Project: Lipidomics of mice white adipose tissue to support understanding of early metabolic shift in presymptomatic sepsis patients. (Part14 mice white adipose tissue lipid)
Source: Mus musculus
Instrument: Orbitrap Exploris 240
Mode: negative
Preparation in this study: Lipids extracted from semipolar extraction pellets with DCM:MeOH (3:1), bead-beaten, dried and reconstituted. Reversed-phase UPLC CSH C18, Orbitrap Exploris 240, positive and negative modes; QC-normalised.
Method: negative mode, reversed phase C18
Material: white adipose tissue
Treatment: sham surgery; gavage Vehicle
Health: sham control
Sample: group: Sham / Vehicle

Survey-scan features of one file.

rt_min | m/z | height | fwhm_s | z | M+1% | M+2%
4.80 | 905.062 | 3.5e5 | 10 | - | - | -
4.80 | 911.072 | 1.9e5 | 3 | - | - | -
4.80 | 955.094 | 1.8e5 | 3 | - | - | -
4.81 | 784.513 | 4.4e5 | 6 | 1 | 53 | -
4.81 | 915.090 | 2.0e5 | 5 | - | - | -
4.83 | 590.419 | 6.0e5 | 5 | 1 | 36 | -
4.83 | 656.228 | 2.2e5 | 3 | - | - | -
4.83 | 984.114 | 1.7e5 | 3 | - | - | -
4.84 | 542.442 | 4.8e5 | 6 | 1 | 36 | -
4.84 | 496.437 | 2.0e5 | 5 | 1 | 30 | -
4.84 | 893.149 | 1.8e5 | 6 | 1 | 69 | 64
4.84 | 654.231 | 1.8e5 | 3 | 1 | 51 | -
4.85 | 804.517 | 2.6e5 | 8 | 1 | 49 | -
4.85 | 532.414 | 2.6e5 | 5 | 1 | 37 | 26
4.86 | 714.054 | 3.0e5 | 5 | 1 | 48 | 57
4.86 | 695.130 | 3.0e5 | 5 | 1 | 50 | 48
4.88 | 652.456 | 3.5e5 | 7 | 1 | 48 | -
4.88 | 688.492 | 2.8e5 | 5 | - | - | -
4.88 | 704.026 | 2.0e5 | 5 | - | - | -
4.88 | 856.571 | 1.8e5 | 5 | 1 | 53 | -
4.90 | 903.980 | 2.5e5 | 5 | 1 | 84 | -
4.90 | 930.061 | 2.0e5 | 6 | - | - | -
4.92 | 878.115 | 4.6e5 | 4 | 1 | 70 | 44
4.92 | 948.118 | 2.6e5 | 6 | 1 | 95 | 75
4.92 | 653.088 | 1.9e5 | 5 | - | - | -
4.92 | 932.061 | 1.6e5 | 5 | 1 | 65 | -
4.93 | 934.066 | 9.2e5 | 5 | 1 | 72 | 56
4.93 | 779.115 | 8.5e5 | 5 | 1 | 68 | 89
4.93 | 938.092 | 5.8e5 | 5 | 1 | 85 | 90
4.93 | 806.135 | 5.3e5 | 5 | 1 | 81 | 64
4.93 | 877.113 | 4.9e5 | 5 | - | - | -
4.93 | 905.979 | 4.3e5 | 5 | 1 | 52 | 68
4.93 | 976.019 | 2.9e5 | 5 | 1 | 52 | -
4.93 | 572.189 | 2.6e5 | 5 | 1 | 29 | 86
4.93 | 869.010 | 2.3e5 | 5 | 1 | 88 | 109
4.93 | 818.066 | 2.2e5 | 7 | 1 | 69 | 69
4.93 | 919.166 | 1.9e5 | 5 | 1 | 51 | -
4.93 | 965.991 | 1.6e5 | 5 | 1 | 90 | -
4.93 | 984.050 | 1.6e5 | 4 | 1 | 48 | -
4.94 | 857.131 | 1.1e6 | 6 | 1 | 64 | 59
4.94 | 699.094 | 3.3e5 | 5 | 1 | 65 | 51
4.94 | 974.021 | 2.4e5 | 6 | 1 | 88 | -
4.94 | 879.037 | 1.7e5 | 7 | 1 | 64 | 93
4.95 | 690.450 | 8.3e5 | 5 | 1 | 44 | 15
4.95 | 678.450 | 1.7e5 | 8 | 1 | 46 | -
4.95 | 828.093 | 1.6e5 | 7 | 1 | 72 | 53
4.95 | 799.140 | 1.6e5 | 8 | - | - | -
4.97 | 699.185 | 1.9e5 | 5 | 1 | 60 | 40
4.98 | 772.513 | 2.6e5 | 7 | - | - | -
4.99 | 760.513 | 3.4e5 | 7 | 1 | 46 | 12
5.01 | 566.442 | 1.9e5 | 5 | 1 | 35 | -
5.02 | 616.434 | 3.1e5 | 7 | 1 | 44 | -
5.07 | 893.155 | 5.1e5 | 5 | 1 | 69 | 65
5.07 | 527.376 | 2.3e5 | 5 | 1 | 31 | -
5.07 | 939.161 | 1.8e5 | 4 | 1 | 77 | 72
5.08 | 598.205 | 7.3e5 | 6 | 1 | 33 | 99
5.08 | 803.105 | 7.1e5 | 5 | 1 | 73 | 71
5.08 | 608.234 | 3.3e5 | 6 | 1 | 37 | 62
5.08 | 796.408 | 2.4e5 | 6 | 1 | 44 | -
5.08 | 602.196 | 2.1e5 | 5 | 1 | 33 | -
5.08 | 1007.148 | 2.0e5 | 5 | 1 | 79 | 67
5.08 | 719.535 | 1.9e5 | 7 | 1 | 50 | -
5.09 | 953.121 | 4.1e5 | 7 | 1 | 83 | 93
5.09 | 849.110 | 4.1e5 | 5 | - | - | -
5.09 | 734.438 | 4.0e5 | 5 | 1 | 38 | 11
5.09 | 850.111 | 3.5e5 | 5 | 1 | 75 | 42
5.09 | 817.157 | 2.5e5 | 12 | 1 | 74 | 65
5.09 | 588.467 | 2.2e5 | 5 | 1 | 34 | -
5.10 | 917.098 | 2.0e5 | 6 | 1 | 73 | 70
5.10 | 999.131 | 1.9e5 | 6 | 1 | 89 | 66
5.13 | 738.135 | 6.3e5 | 5 | 1 | 64 | 33
5.13 | 798.101 | 2.6e5 | 5 | 1 | 57 | 56
5.13 | 712.059 | 2.3e5 | 5 | 1 | 55 | -
5.13 | 653.181 | 2.0e5 | 5 | 1 | 47 | 48
5.13 | 795.517 | 1.6e5 | 6 | 1 | 52 | -
5.13 | 696.090 | 1.6e5 | 5 | 1 | 38 | -
5.14 | 728.108 | 6.3e5 | 6 | 1 | 62 | 81
5.14 | 788.074 | 2.9e5 | 5 | 1 | 61 | 79
5.14 | 774.066 | 2.2e5 | 5 | 1 | 62 | 62
5.14 | 831.502 | 2.1e5 | 5 | 1 | 48 | -
5.14 | 461.116 | 1.9e5 | 12 | - | - | -
5.14 | 662.083 | 1.6e5 | 5 | - | - | -
5.15 | 667.135 | 4.6e5 | 6 | 1 | 47 | 43
5.15 | 764.037 | 3.6e5 | 5 | 1 | 66 | 74
5.15 | 745.114 | 2.7e5 | 7 | - | - | -
5.15 | 822.529 | 2.3e5 | 7 | 1 | 61 | -
5.15 | 769.144 | 1.9e5 | 5 | 1 | 64 | 44
5.15 | 693.998 | 1.6e5 | 5 | 1 | 47 | 95
5.17 | 881.518 | 6.0e5 | 5 | 1 | 54 | 17
5.17 | 916.006 | 1.7e5 | 6 | 1 | 72 | 66
5.18 | 671.099 | 7.9e5 | 5 | 1 | 58 | 48
5.18 | 409.311 | 2.9e5 | 6 | 1 | 34 | -
5.18 | 914.009 | 1.6e5 | 5 | 1 | 75 | -
5.19 | 780.518 | 7.2e5 | 9 | 1 | 49 | -
5.19 | 692.465 | 2.3e5 | 6 | 1 | 43 | -
5.19 | 746.115 | 1.8e5 | 7 | - | - | -
5.22 | 722.497 | 2.9e5 | 9 | 1 | 51 | -
5.22 | 784.453 | 1.8e5 | 5 | 1 | 51 | -
5.23 | 221.842 | 5.8e5 | 74 | - | - | -
5.23 | 205.840 | 5.3e5 | 73 | - | - | -
